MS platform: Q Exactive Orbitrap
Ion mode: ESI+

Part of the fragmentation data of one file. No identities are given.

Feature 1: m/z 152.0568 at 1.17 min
79.0186 [22], 106.0655 [17], 107.0132 [21], 110.0353 [12], 125.0235 [9],
128.0457 [5], 134.0602 [78], 135.0303 [22], 143.0341 [12], 152.0571 [100]
